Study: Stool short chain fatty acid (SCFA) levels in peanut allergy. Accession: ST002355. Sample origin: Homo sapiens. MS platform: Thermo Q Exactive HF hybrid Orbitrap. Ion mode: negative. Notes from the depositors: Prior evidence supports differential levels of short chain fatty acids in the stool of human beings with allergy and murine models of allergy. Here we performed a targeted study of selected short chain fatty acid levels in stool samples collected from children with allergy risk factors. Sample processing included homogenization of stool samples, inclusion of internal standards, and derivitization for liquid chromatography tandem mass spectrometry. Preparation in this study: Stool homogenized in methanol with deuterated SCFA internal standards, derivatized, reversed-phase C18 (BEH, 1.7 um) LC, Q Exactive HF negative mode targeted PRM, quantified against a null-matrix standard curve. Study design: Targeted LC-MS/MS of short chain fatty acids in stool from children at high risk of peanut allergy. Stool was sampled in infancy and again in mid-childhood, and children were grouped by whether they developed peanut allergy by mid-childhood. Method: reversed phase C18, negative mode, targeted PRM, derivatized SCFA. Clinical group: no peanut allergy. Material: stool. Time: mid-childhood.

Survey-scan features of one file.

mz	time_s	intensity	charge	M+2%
193.9264	438	8.8e3	-	-
233.0047	438	7.7e3	-	-
199.0022	438	7.4e3	-	-
366.9648	439	5.8e3	-	-
222.9837	439	5.6e3	-	-
298.0184	439	2.0e4	-	-
214.0486	439	6.3e3	-	-
323.0405	439	1.6e4	-	-
261.0419	439	7.1e3	-	-
159.1020	439	6.6e3	-	-
203.1479	440	2.7e4	-	-
166.9261	440	9.9e3	-	-
246.0288	440	7.9e3	-	-
256.8900	440	5.6e3	-	-
332.9226	440	5.8e3	-	-
237.9078	440	5.5e3	-	-
207.0050	441	7.5e3	-	-
180.8126	441	5.7e3	-	-
267.8485	441	2.3e4	-	-
170.9869	441	1.1e4	-	-
304.9179	441	1.1e4	-	-
174.9144	441	8.3e3	-	-
174.9973	441	8.0e3	-	-
227.0113	441	7.7e3	-	-
189.8887	441	9.6e3	-	-
395.0350	442	7.1e3	-	-
194.8554	442	5.6e3	-	-
355.8626	442	5.4e3	-	-
237.8977	442	5.4e3	-	-
393.0361	442	7.8e3	-	-
198.9225	443	1.3e4	-	-
364.1327	443	1.0e4	-	-
233.0682	443	8.5e3	-	-
309.8801	443	6.9e3	-	-
235.9906	443	1.6e4	-	-
313.1089	443	9.8e3	-	-
277.9955	443	7.2e3	-	-
475.1653	443	9.6e3	-	-
254.8925	443	6.9e3	-	-
190.9929	443	6.3e3	-	-
190.9470	443	5.8e3	-	-
340.0227	444	1.4e4	-	-
233.0042	444	6.3e3	-	-
430.1491	444	6.0e3	-	-
329.0072	444	5.8e3	-	-
170.9852	444	6.1e3	-	-
155.0119	444	6.1e3	-	-
314.8514	444	5.7e3	-	-
302.9914	445	1.0e4	-	-
233.0038	445	7.6e3	-	-
174.9981	445	9.5e3	-	-
190.9931	445	7.6e3	-	-
157.0499	445	6.4e3	-	-
195.0021	446	7.9e3	-	-
226.8978	446	5.5e3	-	-
410.1479	446	7.8e3	-	-
230.9001	446	6.9e3	-	-
332.9226	446	5.9e3	-	-
168.9233	447	6.5e3	-	-
295.8823	447	6.2e3	-	-
235.9905	447	1.7e4	-	-
210.0519	447	1.1e4	-	-
287.9133	447	5.5e3	-	-
328.1171	447	6.7e3	-	-
314.8746	447	5.8e3	-	-
294.1102	447	1.6e4	-	-
252.9944	447	5.5e3	-	-
179.0345	448	1.2e4	-	-
376.1634	448	7.9e3	-	-
185.0063	448	7.3e3	-	-
243.0096	448	6.1e3	-	-
214.0486	448	6.3e3	-	-
372.9029	448	6.1e3	-	-
436.8781	448	5.9e3	-	-
211.9925	448	5.7e3	-	-
161.9130	448	7.4e3	-	-
225.0619	448	6.1e3	-	-
313.1088	449	2.1e4	1	-
359.1145	449	1.5e4	-	-
174.9974	449	7.5e3	-	-
235.1204	449	7.5e3	-	-
292.9872	449	6.2e3	-	-
168.9805	449	5.7e3	-	-
318.8755	450	5.9e3	-	-
287.9132	450	5.8e3	-	-
217.8539	450	5.4e3	-	-
235.9908	450	1.5e4	-	-
319.1670	450	8.2e3	-	-
378.1679	450	6.3e3	-	-
222.8992	451	6.2e3	-	-
286.0839	451	1.6e4	-	-
417.0014	451	5.5e3	-	-
262.9764	451	1.7e4	-	-
355.8626	451	5.5e3	-	-
235.8618	451	1.7e4	-	-
171.0070	451	1.7e4	-	-
429.8605	451	6.5e3	-	-
207.0085	451	6.2e3	-	-
190.9933	452	9.0e3	-	-
445.1236	452	6.8e3	-	-
